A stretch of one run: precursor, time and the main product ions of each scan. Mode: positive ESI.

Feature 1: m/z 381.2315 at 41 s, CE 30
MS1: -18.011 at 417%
| m/z | rel. int. |
|---|---|
| 250.288 | 291 |
| 209.972 | 299 |
| 162.199 | 322 |
| 158.101 | 296 |
| 140.083 | 312 |
| 129.163 | 294 |
| 108.886 | 263 |
| 103.131 | 576 |
| 102.128 | 475 |
| 99.044 | 418 |
| 87.861 | 278 |
| 74.097 | 586 |
| 60.082 | 999 |

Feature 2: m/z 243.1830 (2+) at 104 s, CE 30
| m/z | rel. int. |
|---|---|
| 424.306 | 89 |
| 345.239 | 30 |
| 303.200 | 55 |
| 302.196 | 519 |
| 243.183 | 563 |
| 193.139 | 140 |
| 128.107 | 32 |
| 123.117 | 340 |
| 102.092 | 999 |
| 81.071 | 51 |
| 62.061 | 196 |

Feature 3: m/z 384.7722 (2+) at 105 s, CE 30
| m/z | rel. int. |
|---|---|
| 586.379 | 41 |
| 585.375 | 262 |
| 485.285 | 33 |
| 384.772 | 320 |
| 335.230 | 36 |
| 334.728 | 205 |
| 314.712 | 41 |
| 302.196 | 38 |
| 284.684 | 40 |
| 284.186 | 81 |
| 234.178 | 125 |
| 202.108 | 91 |
| 193.139 | 84 |
| 184.170 | 86 |
| 128.107 | 46 |
| 123.117 | 196 |
| 102.128 | 156 |
| 102.092 | 999 |
| 88.113 | 77 |
| 81.071 | 57 |
| 62.061 | 79 |

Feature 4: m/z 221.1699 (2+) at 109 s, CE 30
| m/z | rel. int. |
|---|---|
| 380.279 | 140 |
| 302.196 | 224 |
| 259.173 | 61 |
| 258.170 | 811 |
| 221.170 | 999 |
| 193.122 | 100 |
| 179.107 | 132 |
| 171.125 | 279 |
| 165.055 | 346 |
| 161.096 | 85 |
| 140.143 | 112 |
| 137.060 | 76 |
| 123.117 | 655 |
| 102.092 | 923 |
| 90.977 | 104 |
| 87.045 | 47 |
| 85.065 | 45 |
| 82.946 | 63 |
| 81.071 | 104 |
| 62.061 | 269 |
| 58.066 | 407 |
| 57.071 | 148 |

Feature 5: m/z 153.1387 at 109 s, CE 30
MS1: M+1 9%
| m/z | rel. int. |
|---|---|
| 153.139 | 999 |
| 153.078 | 5 |

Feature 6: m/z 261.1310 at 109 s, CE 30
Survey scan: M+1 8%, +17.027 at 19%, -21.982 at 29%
| m/z | rel. int. |
|---|---|
| 261.131 | 999 |
| 82.946 | 8 |

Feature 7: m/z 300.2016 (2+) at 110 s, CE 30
| m/z | rel. int. |
|---|---|
| 416.228 | 57 |
| 302.196 | 114 |
| 300.199 | 102 |
| 283.175 | 290 |
| 250.154 | 128 |
| 216.123 | 255 |
| 202.108 | 118 |
| 200.148 | 66 |
| 195.123 | 44 |
| 193.640 | 57 |
| 193.139 | 523 |
| 177.112 | 214 |
| 159.065 | 73 |
| 143.094 | 117 |
| 133.086 | 759 |
| 123.117 | 270 |
| 102.092 | 336 |
| 96.922 | 63 |
| 89.060 | 999 |
| 81.071 | 55 |
| 62.061 | 57 |
| 58.066 | 62 |

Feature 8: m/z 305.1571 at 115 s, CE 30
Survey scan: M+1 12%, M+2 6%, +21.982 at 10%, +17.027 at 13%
| m/z | rel. int. |
|---|---|
| 305.157 | 999 |
| 287.127 | 22 |
| 102.128 | 5 |

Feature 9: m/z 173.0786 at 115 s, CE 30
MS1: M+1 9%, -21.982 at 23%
| m/z | rel. int. |
|---|---|
| 173.079 | 999 |
| 155.107 | 11 |
| 155.070 | 8 |
| 137.096 | 13 |
| 137.060 | 5 |
| 130.086 | 7 |
| 128.107 | 6 |
| 127.076 | 14 |
| 123.044 | 7 |
| 116.071 | 6 |
| 113.060 | 10 |
| 109.102 | 20 |
| 100.112 | 6 |
| 100.076 | 14 |
| 99.044 | 10 |
| 97.065 | 6 |
| 95.086 | 15 |
| 86.097 | 8 |
| 85.065 | 9 |
| 70.066 | 8 |
| 60.056 | 5 |
| 58.066 | 6 |

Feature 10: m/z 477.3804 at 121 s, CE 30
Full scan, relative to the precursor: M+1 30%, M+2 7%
| m/z | rel. int. |
|---|---|
| 376.259 | 49 |
| 102.128 | 999 |

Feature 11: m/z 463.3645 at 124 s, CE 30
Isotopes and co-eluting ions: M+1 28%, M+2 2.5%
| m/z | rel. int. |
|---|---|
| 376.259 | 40 |
| 88.113 | 999 |

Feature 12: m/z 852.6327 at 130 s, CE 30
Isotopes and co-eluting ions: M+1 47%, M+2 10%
| m/z | rel. int. |
|---|---|
| 376.260 | 68 |
| 102.128 | 999 |

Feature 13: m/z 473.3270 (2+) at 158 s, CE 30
| m/z | rel. int. |
|---|---|
| 277.216 | 137 |
| 233.190 | 96 |
| 221.138 | 50 |
| 209.117 | 72 |
| 177.112 | 207 |
| 165.091 | 231 |
| 155.099 | 56 |
| 147.080 | 56 |
| 133.086 | 680 |
| 131.070 | 61 |
| 121.065 | 374 |
| 115.076 | 62 |
| 102.128 | 278 |
| 97.257 | 68 |
| 89.060 | 999 |
| 88.113 | 83 |
| 87.045 | 155 |
| 74.097 | 31 |
| 69.030 | 56 |
| 69.028 | 52 |

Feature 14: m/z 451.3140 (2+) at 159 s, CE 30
| m/z | rel. int. |
|---|---|
| 277.216 | 144 |
| 233.190 | 118 |
| 209.117 | 64 |
| 177.112 | 200 |
| 175.096 | 52 |
| 165.091 | 231 |
| 155.099 | 35 |
| 149.096 | 33 |
| 147.080 | 86 |
| 133.086 | 669 |
| 131.070 | 90 |
| 124.081 | 41 |
| 121.065 | 395 |
| 103.132 | 34 |
| 102.128 | 96 |
| 102.068 | 48 |
| 89.060 | 999 |
| 88.113 | 61 |
| 87.045 | 212 |
| 74.097 | 45 |
| 73.065 | 35 |
| 69.087 | 49 |

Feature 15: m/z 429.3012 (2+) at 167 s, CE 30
| m/z | rel. int. |
|---|---|
| 277.216 | 86 |
| 233.190 | 79 |
| 209.117 | 106 |
| 177.112 | 205 |
| 165.091 | 294 |
| 147.080 | 91 |
| 133.086 | 774 |
| 131.070 | 87 |
| 121.065 | 461 |
| 103.131 | 134 |
| 102.128 | 532 |
| 102.068 | 50 |
| 93.070 | 36 |
| 89.060 | 999 |
| 88.113 | 118 |
| 87.045 | 225 |
| 85.102 | 41 |
| 80.055 | 51 |
| 69.471 | 56 |
| 60.082 | 38 |

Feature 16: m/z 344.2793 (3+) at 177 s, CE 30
| m/z | rel. int. |
|---|---|
| 327.078 | 31 |
| 309.242 | 95 |
| 295.227 | 999 |
| 277.216 | 350 |
| 145.101 | 106 |
| 119.049 | 42 |
| 102.128 | 209 |
| 97.256 | 31 |
| 88.113 | 76 |
| 74.097 | 77 |

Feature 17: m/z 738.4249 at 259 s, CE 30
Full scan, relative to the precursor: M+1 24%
| m/z | rel. int. |
|---|---|
| 102.128 | 999 |
| 85.102 | 97 |

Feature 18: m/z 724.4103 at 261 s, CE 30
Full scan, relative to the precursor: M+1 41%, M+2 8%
| m/z | rel. int. |
|---|---|
| 88.113 | 999 |
| 71.086 | 31 |

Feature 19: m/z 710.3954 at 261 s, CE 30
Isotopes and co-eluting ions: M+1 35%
| m/z | rel. int. |
|---|---|
| 74.097 | 999 |
| 57.071 | 33 |

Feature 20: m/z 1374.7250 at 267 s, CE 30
| m/z | rel. int. |
|---|---|
| 102.128 | 999 |
| 97.257 | 68 |

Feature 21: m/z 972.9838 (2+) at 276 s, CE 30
| m/z | rel. int. |
|---|---|
| 638.309 | 238 |
| 637.305 | 641 |
| 582.246 | 231 |
| 581.243 | 999 |
| 526.184 | 34 |
| 525.181 | 187 |

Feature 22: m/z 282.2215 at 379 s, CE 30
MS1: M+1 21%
| m/z | rel. int. |
|---|---|
| 282.222 | 999 |
| 184.058 | 9 |
| 134.096 | 9 |
| 101.060 | 8 |
| 87.045 | 9 |
| 69.032 | 6 |
| 69.030 | 17 |
| 59.050 | 7 |

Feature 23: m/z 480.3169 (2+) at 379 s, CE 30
| m/z | rel. int. |
|---|---|
| 104.107 | 143 |
| 102.128 | 999 |
| 101.060 | 52 |
| 99.045 | 102 |
| 97.255 | 37 |
| 97.065 | 103 |
| 88.113 | 277 |
| 85.102 | 104 |
| 74.097 | 125 |
| 69.286 | 72 |

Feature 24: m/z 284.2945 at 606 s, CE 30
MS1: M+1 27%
| m/z | rel. int. |
|---|---|
| 284.295 | 999 |
| 102.128 | 10 |

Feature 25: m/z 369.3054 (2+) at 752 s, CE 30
| m/z | rel. int. |
|---|---|
| 540.426 | 182 |
| 455.347 | 72 |
| 369.305 | 237 |
| 340.321 | 845 |
| 327.077 | 90 |
| 316.212 | 686 |
| 283.263 | 487 |
| 241.185 | 95 |
| 209.078 | 453 |
| 123.117 | 768 |
| 121.101 | 83 |
| 116.107 | 999 |
| 102.128 | 229 |
| 102.092 | 72 |
| 99.044 | 74 |
| 97.257 | 243 |
| 97.254 | 83 |
| 97.065 | 72 |
| 88.113 | 78 |
| 81.070 | 190 |
| 76.076 | 291 |
| 68.941 | 461 |

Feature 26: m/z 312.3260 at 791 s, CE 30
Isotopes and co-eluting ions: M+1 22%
| m/z | rel. int. |
|---|---|
| 312.326 | 999 |
| 102.128 | 6 |

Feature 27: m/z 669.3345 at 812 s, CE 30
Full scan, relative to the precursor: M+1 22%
| m/z | rel. int. |
|---|---|
| 102.128 | 999 |
| 85.102 | 158 |

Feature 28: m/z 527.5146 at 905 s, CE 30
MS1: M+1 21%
| m/z | rel. int. |
|---|---|
| 102.128 | 999 |
| 85.102 | 118 |

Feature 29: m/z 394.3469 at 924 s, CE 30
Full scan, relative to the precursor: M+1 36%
| m/z | rel. int. |
|---|---|
| 394.347 | 999 |
| 323.256 | 9 |
| 88.113 | 10 |
| 74.097 | 10 |
| 60.082 | 6 |

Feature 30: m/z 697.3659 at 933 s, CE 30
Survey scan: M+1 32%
| m/z | rel. int. |
|---|---|
| 102.128 | 999 |
| 97.256 | 39 |
| 85.102 | 136 |

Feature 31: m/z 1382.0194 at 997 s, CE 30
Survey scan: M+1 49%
| m/z | rel. int. |
|---|---|
| 184.073 | 999 |

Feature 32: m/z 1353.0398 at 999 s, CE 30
| m/z | rel. int. |
|---|---|
| 184.073 | 999 |

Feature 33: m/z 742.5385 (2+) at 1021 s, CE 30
| m/z | rel. int. |
|---|---|
| 184.073 | 999 |

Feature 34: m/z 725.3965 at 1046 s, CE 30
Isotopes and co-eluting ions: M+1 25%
| m/z | rel. int. |
|---|---|
| 102.128 | 999 |
| 85.102 | 145 |

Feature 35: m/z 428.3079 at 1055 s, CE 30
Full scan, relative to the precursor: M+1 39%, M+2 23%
| m/z | rel. int. |
|---|---|
| 428.308 | 999 |
| 102.128 | 16 |
| 88.113 | 6 |

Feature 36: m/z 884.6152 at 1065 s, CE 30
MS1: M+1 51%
| m/z | rel. int. |
|---|---|
| 184.073 | 999 |
| 125.000 | 36 |
| 86.097 | 82 |

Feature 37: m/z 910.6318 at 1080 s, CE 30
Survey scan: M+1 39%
| m/z | rel. int. |
|---|---|
| 184.073 | 999 |
| 125.000 | 32 |
| 86.097 | 79 |

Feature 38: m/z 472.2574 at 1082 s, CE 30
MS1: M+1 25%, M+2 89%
| m/z | rel. int. |
|---|---|
| 472.257 | 999 |
| 401.170 | 5 |
| 102.128 | 11 |

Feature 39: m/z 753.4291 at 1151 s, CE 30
| m/z | rel. int. |
|---|---|
| 102.128 | 999 |
| 85.102 | 173 |
| 57.071 | 31 |

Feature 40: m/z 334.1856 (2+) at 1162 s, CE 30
| m/z | rel. int. |
|---|---|
| 169.086 | 181 |
| 149.060 | 163 |
| 137.096 | 154 |
| 131.070 | 435 |
| 125.060 | 108 |
| 123.081 | 171 |
| 115.076 | 325 |
| 113.060 | 534 |
| 111.081 | 181 |
| 111.044 | 144 |
| 109.065 | 272 |
| 101.060 | 604 |
| 99.045 | 316 |
| 97.256 | 311 |
| 97.065 | 999 |
| 95.086 | 250 |
| 71.050 | 119 |
| 69.071 | 335 |
| 67.055 | 96 |
| 59.050 | 162 |
| 57.034 | 188 |
| 55.055 | 161 |

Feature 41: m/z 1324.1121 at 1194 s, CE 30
| m/z | rel. int. |
|---|---|
| 184.073 | 999 |

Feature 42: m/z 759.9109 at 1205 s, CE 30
| m/z | rel. int. |
|---|---|
| 184.073 | 999 |
| 86.097 | 55 |

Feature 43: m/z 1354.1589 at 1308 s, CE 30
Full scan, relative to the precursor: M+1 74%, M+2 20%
| m/z | rel. int. |
|---|---|
| 184.073 | 999 |
| 125.000 | 30 |

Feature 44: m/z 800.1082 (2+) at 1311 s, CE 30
| m/z | rel. int. |
|---|---|
| 185.077 | 108 |
| 184.073 | 999 |
| 146.982 | 56 |

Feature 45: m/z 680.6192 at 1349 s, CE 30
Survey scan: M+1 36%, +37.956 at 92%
| m/z | rel. int. |
|---|---|
| 102.128 | 53 |
| 60.082 | 999 |
| 59.061 | 31 |

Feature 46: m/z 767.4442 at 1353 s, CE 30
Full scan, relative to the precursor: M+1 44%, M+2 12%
| m/z | rel. int. |
|---|---|
| 60.082 | 999 |

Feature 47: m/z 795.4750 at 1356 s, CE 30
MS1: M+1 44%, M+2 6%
| m/z | rel. int. |
|---|---|
| 88.113 | 999 |
| 71.086 | 93 |

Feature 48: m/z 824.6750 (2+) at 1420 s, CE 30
| m/z | rel. int. |
|---|---|
| 835.666 | 32 |
| 777.597 | 38 |
| 776.593 | 170 |
| 653.604 | 59 |
| 652.600 | 312 |
| 612.608 | 35 |
| 184.073 | 999 |
| 146.982 | 36 |
| 125.000 | 34 |

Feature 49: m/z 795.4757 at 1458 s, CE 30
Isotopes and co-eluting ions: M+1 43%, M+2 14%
| m/z | rel. int. |
|---|---|
| 60.082 | 999 |

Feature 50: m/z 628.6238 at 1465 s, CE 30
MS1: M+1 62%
| m/z | rel. int. |
|---|---|
| 264.268 | 60 |
| 102.128 | 32 |
| 74.097 | 999 |
| 57.071 | 43 |

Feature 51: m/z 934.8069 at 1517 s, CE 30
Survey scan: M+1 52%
| m/z | rel. int. |
|---|---|
| 184.073 | 56 |
| 102.128 | 999 |
| 88.113 | 35 |
| 85.102 | 169 |

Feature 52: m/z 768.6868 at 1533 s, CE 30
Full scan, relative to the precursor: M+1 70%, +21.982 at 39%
| m/z | rel. int. |
|---|---|
| 102.128 | 71 |
| 88.113 | 999 |
| 71.086 | 35 |

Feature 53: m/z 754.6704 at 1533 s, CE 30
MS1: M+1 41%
| m/z | rel. int. |
|---|---|
| 102.128 | 49 |
| 88.113 | 50 |
| 74.097 | 999 |
| 57.071 | 53 |

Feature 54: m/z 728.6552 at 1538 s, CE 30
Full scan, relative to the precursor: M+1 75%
| m/z | rel. int. |
|---|---|
| 102.128 | 999 |
| 85.102 | 111 |

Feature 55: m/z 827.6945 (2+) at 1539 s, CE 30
| m/z | rel. int. |
|---|---|
| 779.611 | 112 |
| 778.608 | 85 |
| 656.621 | 37 |
| 655.619 | 170 |
| 654.616 | 182 |
| 185.077 | 63 |
| 184.073 | 999 |
| 146.982 | 45 |
| 125.000 | 37 |

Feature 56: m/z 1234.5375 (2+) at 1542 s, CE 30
| m/z | rel. int. |
|---|---|
| 838.687 | 38 |
| 837.682 | 85 |
| 779.612 | 114 |
| 778.609 | 281 |
| 655.619 | 90 |
| 654.616 | 300 |
| 185.077 | 38 |
| 184.073 | 999 |

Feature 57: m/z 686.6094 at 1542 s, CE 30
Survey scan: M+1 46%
| m/z | rel. int. |
|---|---|
| 102.128 | 35 |
| 60.082 | 999 |
| 59.061 | 69 |

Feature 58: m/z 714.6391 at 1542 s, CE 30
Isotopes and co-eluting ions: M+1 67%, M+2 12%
| m/z | rel. int. |
|---|---|
| 88.113 | 999 |
| 71.086 | 40 |

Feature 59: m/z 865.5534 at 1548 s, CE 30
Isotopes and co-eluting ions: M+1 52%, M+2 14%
| m/z | rel. int. |
|---|---|
| 102.128 | 999 |
| 85.102 | 180 |

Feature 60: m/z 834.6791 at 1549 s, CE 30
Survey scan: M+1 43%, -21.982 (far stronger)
| m/z | rel. int. |
|---|---|
| 834.680 | 999 |
| 654.617 | 8 |
| 184.074 | 9 |
| 102.128 | 25 |

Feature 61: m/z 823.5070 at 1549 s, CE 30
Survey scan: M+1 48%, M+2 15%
| m/z | rel. int. |
|---|---|
| 60.082 | 999 |
| 59.061 | 41 |

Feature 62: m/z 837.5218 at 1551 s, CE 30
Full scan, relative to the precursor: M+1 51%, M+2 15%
| m/z | rel. int. |
|---|---|
| 74.097 | 999 |

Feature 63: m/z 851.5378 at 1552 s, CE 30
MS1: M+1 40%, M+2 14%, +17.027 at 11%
| m/z | rel. int. |
|---|---|
| 88.113 | 999 |
| 71.086 | 101 |

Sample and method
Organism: Homo sapiens
Mass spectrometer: Thermo Q Exactive Orbitrap
Strain: MiaPaCa-2
Extract: methanol/MTBE/water lipid extraction (upper MTBE phase)
Material: pancreatic cancer cells
This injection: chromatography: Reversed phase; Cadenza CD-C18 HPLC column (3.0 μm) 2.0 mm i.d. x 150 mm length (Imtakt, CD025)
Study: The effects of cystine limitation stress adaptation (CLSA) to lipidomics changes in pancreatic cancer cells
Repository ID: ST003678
